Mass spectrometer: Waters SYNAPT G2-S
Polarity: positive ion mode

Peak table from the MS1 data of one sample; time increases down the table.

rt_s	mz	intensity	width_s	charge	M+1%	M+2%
454	449.250	2.0e3	16	1	14	-
454	537.301	1.5e3	12	-	-	-
454	245.079	1.2e3	15	-	-	-
454	405.224	7.4e2	16	-	-	-
454	112.967	5.2e2	104	-	-	-
454	189.090	5.1e2	23	-	-	-
454	293.208	4.7e2	23	-	-	-
454	385.291	3.8e2	20	-	-	-
454	464.279	2.9e2	28	-	-	-
454	505.274	2.8e2	21	-	-	-
454	161.098	2.6e2	36	-	-	-
458	323.182	1.4e3	15	-	-	-
458	414.272	5.3e2	32	-	-	-
458	233.152	3.0e2	33	-	-	-
458	287.100	2.6e2	59	-	-	-
462	339.249	8.7e2	20	-	-	-
462	116.969	2.8e2	20	-	-	-
465	491.262	5.1e2	48	-	-	-
465	135.927	2.3e2	28	-	-	-
465	257.152	2.0e2	28	-	-	-
470	293.172	7.5e2	23	-	-	-
470	329.229	5.4e2	28	-	-	-
470	101.965	3.5e2	79	-	-	-
470	172.153	1.7e2	28	-	-	-
470	165.050	1.5e2	28	-	-	-
470	138.103	1.5e2	23	-	-	-
473	207.109	2.0e2	31	-	-	-
473	289.125	1.5e2	21	-	-	-
478	249.182	1.1e3	41	-	-	-
478	305.210	8.6e2	25	-	-	-
478	102.955	4.8e2	126	-	-	-
478	245.100	3.4e2	77	-	-	-
478	215.090	2.3e2	28	-	-	-
482	345.203	1.9e3	20	-	-	-
482	245.151	9.7e2	16	-	-	-
482	293.210	9.0e2	28	-	-	-
482	186.185	5.6e2	25	-	-	-
482	174.085	2.4e2	40	-	-	-
482	441.295	2.3e2	33	-	-	-
482	145.954	1.9e2	36	-	-	-
482	283.226	1.8e2	33	-	-	-
486	286.309	1.0e3	20	-	-	-
486	259.167	5.9e2	23	-	-	-
486	167.987	4.1e2	113	-	-	-
486	352.218	3.5e2	20	-	-	-
486	325.197	3.2e2	16	-	-	-
490	375.213	2.1e3	12	-	-	-
490	175.133	1.4e3	16	-	-	-
490	117.960	1.2e3	167	-	-	-
490	283.186	5.5e2	20	-	-	-
490	182.962	1.9e2	23	-	-	-
490	280.094	1.8e2	49	-	-	-
493	367.245	8.7e2	15	-	-	-
493	351.212	7.0e2	28	-	-	-
493	295.225	3.6e2	36	-	-	-
493	243.121	3.6e2	28	-	-	-
493	220.116	3.6e2	31	-	-	-
493	116.962	2.0e2	31	-	-	-
493	250.176	1.6e2	25	-	-	-
498	271.188	1.1e3	28	-	-	-
498	436.344	1.1e3	33	1	33	-
498	241.177	7.2e2	13	-	-	-
498	350.252	3.6e2	51	-	-	-
498	317.210	3.0e2	56	-	-	-
498	195.122	2.1e2	25	-	-	-
498	707.359	1.5e2	15	-	-	-
501	320.256	2.1e3	16	-	-	-
501	304.300	1.4e3	20	-	-	-
501	315.194	9.9e2	16	-	-	-
501	428.371	9.6e2	32	-	-	-
501	321.203	8.8e2	16	-	-	-
501	329.207	7.1e2	53	-	-	-
501	200.201	5.1e2	25	-	-	-
501	174.091	5.1e2	44	-	-	-
501	280.263	3.9e2	25	-	-	-
501	327.192	3.6e2	41	-	-	-
501	623.285	2.2e2	36	-	-	-
501	140.963	1.7e2	23	-	-	-
501	255.120	1.4e2	28	-	-	-
506	143.959	6.0e2	31	-	-	-
506	365.226	3.8e2	48	-	-	-
506	291.195	2.6e2	48	-	-	-
506	357.147	1.7e2	16	-	-	-
510	133.064	1.4e3	128	-	-	-
510	249.184	8.2e2	28	-	-	-
510	116.973	2.9e2	51	-	-	-
510	221.116	2.4e2	16	-	-	-
514	282.278	2.1e3	25	-	-	-
514	165.992	7.8e2	93	-	-	-
514	263.197	6.8e2	20	-	-	-
514	133.975	3.9e2	56	-	-	-
514	245.227	2.6e2	35	-	-	-
514	217.885	2.1e2	20	-	-	-
518	141.984	2.0e3	153	-	-	-
518	385.177	1.6e3	20	1	17	-
518	383.308	3.3e2	45	-	-	-
521	326.377	1.3e3	20	-	-	-
521	134.069	3.6e2	45	-	-	-
521	401.151	3.2e2	73	-	-	-
526	279.192	1.7e3	17	-	-	-
